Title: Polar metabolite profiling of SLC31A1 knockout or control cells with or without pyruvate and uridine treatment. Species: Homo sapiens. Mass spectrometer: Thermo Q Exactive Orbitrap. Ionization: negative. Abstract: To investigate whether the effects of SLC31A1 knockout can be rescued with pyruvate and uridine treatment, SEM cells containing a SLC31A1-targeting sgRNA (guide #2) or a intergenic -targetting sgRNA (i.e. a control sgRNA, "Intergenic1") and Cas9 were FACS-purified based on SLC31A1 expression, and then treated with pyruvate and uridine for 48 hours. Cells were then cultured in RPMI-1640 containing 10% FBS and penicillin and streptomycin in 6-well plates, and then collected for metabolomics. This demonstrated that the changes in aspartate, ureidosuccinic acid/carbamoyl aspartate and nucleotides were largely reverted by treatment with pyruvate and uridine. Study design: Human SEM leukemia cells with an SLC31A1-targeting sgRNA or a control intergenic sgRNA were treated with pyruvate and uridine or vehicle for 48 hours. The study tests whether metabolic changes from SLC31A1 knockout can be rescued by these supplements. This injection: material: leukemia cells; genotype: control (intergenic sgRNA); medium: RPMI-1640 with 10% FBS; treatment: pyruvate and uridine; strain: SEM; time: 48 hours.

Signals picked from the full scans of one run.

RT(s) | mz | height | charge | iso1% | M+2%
440 | 231.982 | 7.7e4 | - | - | -
441 | 149.046 | 6.6e5 | - | - | -
441 | 396.971 | 3.9e5 | - | - | -
441 | 183.000 | 2.9e5 | - | - | -
441 | 394.939 | 1.8e5 | - | - | -
441 | 110.991 | 1.8e5 | - | - | -
441 | 393.068 | 1.6e5 | - | - | -
441 | 154.003 | 1.6e5 | - | - | -
441 | 197.996 | 1.5e5 | - | - | -
441 | 330.047 | 1.5e5 | - | - | -
441 | 131.018 | 1.4e5 | - | - | -
441 | 251.041 | 1.2e5 | - | - | -
441 | 784.155 | 1.1e5 | - | - | -
441 | 139.998 | 1.1e5 | - | - | -
441 | 449.056 | 9.2e4 | - | - | -
441 | 230.010 | 9.1e4 | - | - | -
441 | 135.986 | 9.0e4 | - | - | -
441 | 134.025 | 8.6e4 | - | - | -
441 | 480.088 | 8.1e4 | - | - | -
441 | 164.035 | 7.8e4 | - | - | -
441 | 347.043 | 7.7e4 | - | - | -
441 | 167.035 | 7.4e4 | - | - | -
441 | 468.101 | 7.3e4 | - | - | -
443 | 98.025 | 2.2e5 | - | - | -
443 | 532.120 | 1.4e5 | - | - | -
443 | 225.004 | 1.0e5 | - | - | -
443 | 168.013 | 9.8e4 | - | - | -
443 | 181.014 | 8.4e4 | - | - | -
444 | 257.030 | 1.4e6 | 1 | 15 | -
444 | 206.031 | 1.2e6 | 1 | 7 | -
444 | 99.009 | 1.2e6 | - | - | -
444 | 170.994 | 3.7e5 | - | - | -
444 | 294.055 | 1.8e5 | - | - | -
444 | 575.108 | 1.6e5 | 1 | 35 | -
444 | 121.041 | 1.6e5 | - | - | -
444 | 118.015 | 1.6e5 | - | - | -
444 | 471.100 | 1.1e5 | - | - | -
444 | 398.059 | 1.0e5 | - | - | -
444 | 158.046 | 7.8e4 | - | - | -
445 | 375.075 | 1.1e6 | - | - | -
445 | 374.078 | 2.8e5 | - | - | -
445 | 425.057 | 1.3e5 | - | - | -
445 | 503.086 | 7.6e4 | - | - | -
446 | 102.020 | 3.5e5 | - | - | -
446 | 476.086 | 2.9e5 | 1 | 25 | 28
446 | 148.033 | 1.6e5 | - | - | -
446 | 96.977 | 1.6e5 | - | - | -
446 | 139.051 | 1.4e5 | - | - | -
446 | 105.023 | 1.1e5 | - | - | -
446 | 437.074 | 9.4e4 | - | - | -
446 | 176.028 | 9.0e4 | - | - | -
446 | 228.051 | 7.2e4 | - | - | -
446 | 185.082 | 7.0e4 | - | - | -
447 | 479.085 | 3.1e5 | - | - | -
447 | 320.044 | 2.1e5 | - | - | -
447 | 323.044 | 2.3e5 | - | - | -
447 | 419.064 | 1.4e5 | - | - | -
447 | 475.090 | 1.2e5 | - | - | -
447 | 145.051 | 1.0e5 | - | - | -
447 | 366.970 | 8.6e4 | - | - | -
447 | 216.015 | 8.4e4 | - | - | -
447 | 230.987 | 7.4e4 | - | - | -
449 | 162.041 | 6.8e5 | - | - | -
449 | 106.996 | 4.7e5 | - | - | -
449 | 229.036 | 2.7e5 | - | - | -
449 | 382.063 | 2.5e5 | - | - | -
449 | 220.035 | 2.4e5 | - | - | -
449 | 401.057 | 2.2e5 | - | - | -
449 | 406.044 | 1.7e5 | - | - | -
449 | 325.998 | 1.7e5 | 1 | 10 | -
449 | 166.054 | 1.6e5 | - | - | -
449 | 171.139 | 1.5e5 | - | - | -
449 | 237.125 | 1.4e5 | - | - | -
449 | 341.975 | 1.4e5 | - | - | -
449 | 593.118 | 1.3e5 | 1 | 30 | -
449 | 474.087 | 1.1e5 | - | - | -
449 | 293.176 | 1.1e5 | - | - | -
449 | 347.062 | 1.1e5 | - | - | -
449 | 263.058 | 1.0e5 | - | - | -
449 | 233.067 | 8.3e4 | - | - | -
449 | 293.068 | 8.0e4 | - | - | -
449 | 322.046 | 7.6e4 | - | - | -
449 | 294.083 | 7.0e4 | - | - | -
450 | 275.002 | 1.4e5 | - | - | -
450 | 304.048 | 1.4e5 | - | - | -
450 | 364.052 | 1.4e5 | - | - | -
450 | 270.946 | 1.2e5 | - | - | -
450 | 129.030 | 1.1e5 | - | - | -
450 | 185.112 | 8.7e4 | - | - | -
450 | 224.002 | 8.0e4 | - | - | -
450 | 200.056 | 7.6e4 | - | - | -
450 | 151.040 | 7.2e4 | - | - | -
452 | 523.074 | 1.1e5 | 1 | 15 | -
452 | 169.051 | 1.1e5 | - | - | -
452 | 251.997 | 1.0e5 | - | - | -
452 | 122.085 | 1.0e5 | - | - | -
452 | 139.005 | 8.5e4 | - | - | -
452 | 408.059 | 8.1e4 | - | - | -
452 | 387.058 | 7.9e4 | - | - | -
452 | 404.044 | 7.6e4 | - | - | -
